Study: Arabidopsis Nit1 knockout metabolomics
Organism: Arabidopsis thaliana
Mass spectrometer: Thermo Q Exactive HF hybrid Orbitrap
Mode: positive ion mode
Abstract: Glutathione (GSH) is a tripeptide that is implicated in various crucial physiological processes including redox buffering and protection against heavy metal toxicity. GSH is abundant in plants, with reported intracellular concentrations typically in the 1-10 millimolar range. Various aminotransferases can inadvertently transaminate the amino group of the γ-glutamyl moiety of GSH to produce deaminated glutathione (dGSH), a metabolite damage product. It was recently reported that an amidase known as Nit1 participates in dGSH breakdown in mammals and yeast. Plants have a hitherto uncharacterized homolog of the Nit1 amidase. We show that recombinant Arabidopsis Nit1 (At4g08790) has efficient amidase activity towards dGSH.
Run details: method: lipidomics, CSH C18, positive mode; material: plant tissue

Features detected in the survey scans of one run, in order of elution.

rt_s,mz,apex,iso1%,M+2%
332,226.877,8.7e5,33,-
332,901.549,7.2e5,42,-
332,227.127,6.6e5,-,-
332,629.225,6.4e5,57,-
332,191.071,6.4e5,-,-
332,764.531,6.2e5,57,-
332,226.884,5.8e5,-,-
332,209.081,5.5e5,-,-
332,994.629,5.4e5,67,-
332,826.641,5.4e5,-,-
332,769.487,5.2e5,52,-
332,569.436,4.8e5,19,-
332,583.416,4.5e5,26,-
332,800.655,4.4e5,47,-
332,227.134,4.3e5,-,-
332,877.547,4.2e5,-,-
332,834.220,4.0e5,58,86
332,878.552,3.9e5,-,-
332,690.509,3.6e5,20,-
333,214.109,4.0e5,-,-
333,214.146,3.9e5,-,-
333,236.168,1.7e6,12,-
333,810.627,9.7e5,54,-
334,194.121,4.6e5,-,-
334,302.145,4.6e5,-,-
334,723.520,4.4e5,36,-
334,554.443,3.9e5,-,-
334,606.509,3.2e5,-,-
335,196.647,3.9e6,-,-
335,196.653,2.3e6,14,-
335,809.085,2.1e6,17,-
335,797.592,2.0e6,95,-
335,196.898,1.9e6,-,-
335,196.903,1.1e6,-,-
335,876.572,7.4e5,34,-
335,197.148,4.5e5,-,-
335,870.503,3.7e5,-,-
335,184.074,5.5e5,-,-
335,799.096,4.7e5,-,-
335,866.543,3.4e5,-,-
336,816.576,1.9e6,48,17
336,824.556,6.3e5,42,-
336,962.679,3.6e6,58,19
336,1191.390,3.4e5,-,-
337,171.149,4.7e5,-,-
337,146.064,3.2e5,-,-
337,740.521,3.4e6,30,13
337,834.221,1.2e6,68,66
337,762.503,7.0e5,36,-
337,732.555,5.2e5,-,-
337,821.591,4.8e5,67,-
337,782.570,4.7e5,-,-
337,203.151,4.5e5,-,-
337,759.574,3.9e5,-,-
337,341.306,3.8e5,-,-
337,894.659,3.6e5,-,-
338,924.632,4.3e5,75,-
338,167.034,3.2e5,-,-
339,834.600,3.3e6,54,13
339,610.185,6.3e5,-,-
339,611.186,4.2e5,52,15
339,998.291,4.2e5,98,-
339,620.532,3.6e5,-,-
340,324.217,2.0e6,20,-
340,619.530,9.6e5,-,-
340,800.656,9.3e5,60,17
340,611.556,7.5e5,48,-
340,819.540,6.7e5,-,-
340,587.465,4.3e5,34,-
340,582.510,4.2e5,48,-
340,889.512,4.2e5,-,-
340,780.555,3.2e5,-,-
341,413.267,1.3e6,24,-
341,209.081,5.9e5,11,-
341,629.567,5.1e5,48,-
341,668.620,4.2e5,45,-
341,669.559,3.8e5,48,-
341,805.612,3.4e5,53,-
341,883.540,6.8e5,65,-
341,656.584,4.2e5,52,-
341,132.138,3.7e5,-,-
341,661.540,3.3e5,39,-
342,913.510,3.4e6,-,-
342,916.514,5.6e5,-,-
342,929.618,4.4e5,59,-
342,218.121,3.4e5,-,-
342,214.033,3.3e5,-,-
343,914.513,2.4e6,49,-
343,824.626,1.6e6,56,19
343,890.521,1.2e6,-,-
343,831.588,4.7e5,-,-
344,774.255,3.5e5,-,-
344,829.582,3.1e6,51,-
344,151.076,6.6e5,-,-
344,978.633,6.4e5,95,-
344,869.559,5.9e5,61,-
344,917.580,3.7e5,47,-
344,766.653,3.6e5,-,-
345,789.617,2.4e6,60,18
345,812.692,7.2e5,70,17
